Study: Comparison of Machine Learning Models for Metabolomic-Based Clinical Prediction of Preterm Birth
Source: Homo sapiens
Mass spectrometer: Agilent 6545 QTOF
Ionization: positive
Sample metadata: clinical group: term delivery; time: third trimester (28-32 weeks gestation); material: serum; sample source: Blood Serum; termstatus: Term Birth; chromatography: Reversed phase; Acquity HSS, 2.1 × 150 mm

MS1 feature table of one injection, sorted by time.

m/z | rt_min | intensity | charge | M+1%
515.369 | 12.98 | 3.7e3 | 1 | 30
226.951 | 12.98 | 2.4e3 | - | -
537.351 | 12.98 | 1.1e3 | - | -
558.471 | 12.98 | 6.3e2 | - | -
533.379 | 12.99 | 6.8e2 | - | -
635.423 | 12.99 | 6.3e2 | - | -
613.442 | 13.00 | 2.1e3 | 1 | 37
90.976 | 13.00 | 1.9e3 | - | -
631.452 | 13.00 | 8.1e2 | 1 | 47
517.384 | 13.00 | 1.2e3 | 1 | 39
659.375 | 13.00 | 6.5e2 | - | -
158.963 | 13.01 | 1.6e3 | - | -
591.385 | 13.01 | 1.2e3 | 1 | 38
539.367 | 13.01 | 1.2e3 | 1 | 35
107.966 | 13.01 | 9.4e2 | - | -
461.285 | 13.02 | 1.2e3 | - | -
243.941 | 13.02 | 8.9e2 | - | -
397.215 | 13.03 | 1.6e3 | - | -
406.328 | 13.05 | 2.9e3 | 1 | 22
396.222 | 13.05 | 1.0e3 | - | -
469.387 | 13.06 | 1.3e3 | 1 | 24
514.445 | 13.07 | 3.4e3 | 1 | 28
467.371 | 13.09 | 6.3e2 | - | -
535.333 | 13.10 | 9.5e2 | - | -
489.353 | 13.11 | 3.3e3 | 1 | 27
639.455 | 13.11 | 1.5e3 | 1 | 36
140.068 | 13.11 | 1.1e3 | - | -
511.335 | 13.11 | 9.7e2 | - | -
631.452 | 13.11 | 8.9e2 | - | -
557.378 | 13.12 | 1.8e3 | 1 | 30
517.384 | 13.12 | 1.7e3 | 1 | 29
637.439 | 13.12 | 1.4e3 | 1 | 40
515.368 | 13.12 | 1.1e3 | - | -
543.400 | 13.12 | 1.1e3 | 1 | 28
541.384 | 13.12 | 1.0e3 | 1 | 33
493.324 | 13.12 | 6.9e2 | - | -
463.374 | 13.12 | 2.5e3 | 1 | 26
561.410 | 13.12 | 1.7e3 | 1 | 29
613.441 | 13.12 | 1.6e3 | 1 | 39
611.424 | 13.12 | 1.6e3 | 1 | 38
633.468 | 13.12 | 1.1e3 | 1 | 33
539.366 | 13.12 | 9.9e2 | 1 | 32
281.247 | 13.12 | 8.7e2 | - | -
675.378 | 13.12 | 6.9e2 | - | -
545.415 | 13.12 | 6.8e2 | - | -
341.177 | 13.12 | 6.4e2 | - | -
635.483 | 13.12 | 6.1e2 | - | -
558.471 | 13.13 | 1.2e3 | 1 | 42
485.356 | 13.13 | 7.8e2 | - | -
423.343 | 13.15 | 6.2e2 | - | -
339.182 | 13.16 | 1.7e3 | 1 | 23
407.168 | 13.16 | 8.4e2 | - | -
540.460 | 13.21 | 6.9e2 | - | -
365.196 | 13.29 | 5.9e2 | - | -
638.533 | 13.30 | 6.6e2 | - | -
409.234 | 13.34 | 9.8e2 | - | -
105.953 | 13.38 | 1.1e3 | - | -
563.427 | 13.40 | 2.6e3 | - | -
585.408 | 13.40 | 6.3e2 | - | -
409.234 | 13.47 | 2.7e3 | 1 | 18
460.268 | 13.49 | 1.2e3 | - | -
515.368 | 13.55 | 6.0e2 | - | -
122.096 | 13.66 | 5.8e2 | - | -
483.306 | 13.69 | 8.4e2 | - | -
365.135 | 13.70 | 1.3e3 | - | -
591.457 | 13.78 | 5.8e2 | - | -
286.906 | 13.85 | 1.1e3 | - | -
245.879 | 13.97 | 1.3e3 | - | -
284.910 | 13.97 | 2.3e3 | - | -
243.884 | 13.98 | 3.1e3 | 1 | 15
656.225 | 13.98 | 6.0e2 | 1 | 62
633.147 | 13.99 | 7.2e2 | 1 | 55
651.411 | 14.05 | 6.8e2 | 1 | 44
595.491 | 14.06 | 8.3e2 | 1 | 43
450.211 | 14.07 | 8.3e2 | - | -
639.455 | 14.07 | 2.0e3 | - | -
541.382 | 14.07 | 9.2e2 | - | -
341.197 | 14.07 | 9.0e2 | - | -
382.223 | 14.08 | 1.2e3 | - | -
427.244 | 14.08 | 6.4e2 | - | -
494.564 | 14.15 | 9.8e2 | - | -
418.327 | 14.20 | 7.7e2 | - | -
441.403 | 14.20 | 1.0e3 | - | -
396.345 | 14.21 | 6.7e2 | - | -
124.087 | 14.22 | 9.3e2 | - | -
619.488 | 14.35 | 7.3e2 | - | -
585.268 | 14.36 | 6.9e2 | 1 | 41
436.341 | 14.39 | 6.0e2 | - | -
413.265 | 14.40 | 9.8e2 | - | -
103.955 | 14.44 | 2.5e3 | - | -
146.980 | 14.44 | 4.2e3 | - | -
393.296 | 14.47 | 1.3e3 | - | -
300.141 | 14.54 | 7.1e2 | - | -
629.233 | 14.54 | 1.7e3 | 1 | 34
581.238 | 14.55 | 2.0e3 | 1 | 39
607.251 | 14.55 | 1.6e3 | 1 | 33
284.114 | 14.55 | 3.6e3 | 1 | 25
283.107 | 14.55 | 2.7e3 | - | -
583.253 | 14.55 | 1.3e3 | - | -
388.210 | 14.55 | 7.1e2 | - | -
641.188 | 14.56 | 1.7e3 | 1 | 34
617.473 | 14.57 | 5.8e2 | - | -
643.569 | 14.67 | 8.1e2 | - | -
338.341 | 14.68 | 2.5e3 | - | -
642.565 | 14.69 | 2.4e3 | - | -
339.343 | 14.70 | 5.9e2 | - | -
185.988 | 14.72 | 1.5e3 | - | -
188.978 | 14.72 | 1.3e3 | - | -
205.969 | 14.73 | 7.7e2 | - | -
125.972 | 14.73 | 7.6e2 | - | -
102.954 | 14.73 | 7.5e2 | - | -
111.020 | 14.74 | 1.1e3 | - | -
453.783 | 14.74 | 7.6e2 | - | -
116.971 | 14.74 | 6.1e2 | - | -
116.952 | 14.74 | 1.8e3 | - | -
117.959 | 14.74 | 1.4e3 | - | -
128.963 | 14.74 | 1.4e3 | - | -
86.941 | 14.74 | 6.7e2 | - | -
252.972 | 14.74 | 6.4e2 | - | -
101.964 | 14.75 | 2.3e3 | - | -
92.503 | 14.75 | 1.5e3 | - | -
138.980 | 14.75 | 1.2e3 | - | -
162.944 | 14.75 | 1.1e3 | - | -
202.978 | 14.75 | 6.8e2 | - | -
651.416 | 14.75 | 5.9e2 | - | -
115.964 | 14.75 | 3.4e3 | - | -
78.999 | 14.75 | 1.1e3 | - | -
247.877 | 14.75 | 6.0e2 | - | -
140.975 | 14.75 | 5.9e2 | - | -
114.956 | 14.76 | 4.3e3 | - | -
126.967 | 14.76 | 3.2e3 | 1 | 16
85.941 | 14.76 | 3.1e3 | - | -
245.879 | 14.76 | 3.0e3 | - | -
160.948 | 14.76 | 2.7e3 | - | -
87.936 | 14.76 | 1.2e3 | - | -
494.809 | 14.76 | 9.8e2 | - | -
142.991 | 14.76 | 1.7e3 | - | -
141.983 | 14.76 | 1.7e3 | - | -
113.947 | 14.76 | 9.9e2 | - | -
57.934 | 14.76 | 8.8e2 | - | -
147.952 | 14.76 | 6.2e2 | - | -
124.964 | 14.77 | 2.6e3 | - | -
92.005 | 14.77 | 1.1e3 | - | -
71.990 | 14.77 | 7.7e2 | - | -
70.495 | 14.77 | 7.5e2 | - | -
112.018 | 14.77 | 7.0e2 | - | -
84.945 | 14.77 | 1.6e3 | - | -
91.008 | 14.78 | 2.0e3 | - | -
75.945 | 14.78 | 8.0e2 | - | -
317.267 | 14.81 | 3.3e3 | - | -
299.257 | 14.81 | 2.4e3 | 1 | 18
642.565 | 14.81 | 1.5e3 | 1 | 36
263.236 | 14.81 | 1.1e3 | - | -
253.252 | 14.82 | 8.3e2 | - | -
753.352 | 14.82 | 7.4e2 | 1 | 60
437.266 | 14.82 | 6.3e2 | - | -
318.271 | 14.83 | 6.9e2 | - | -
595.491 | 14.87 | 5.8e2 | - | -
614.534 | 14.90 | 3.2e3 | 1 | 30
597.507 | 14.90 | 1.5e3 | 1 | 40
441.295 | 15.06 | 1.4e3 | - | -
365.134 | 15.06 | 1.1e3 | - | -
118.122 | 15.06 | 9.6e2 | - | -
881.754 | 15.06 | 7.3e2 | 1 | 58
437.191 | 15.06 | 6.5e2 | - | -
226.951 | 15.07 | 9.2e2 | - | -
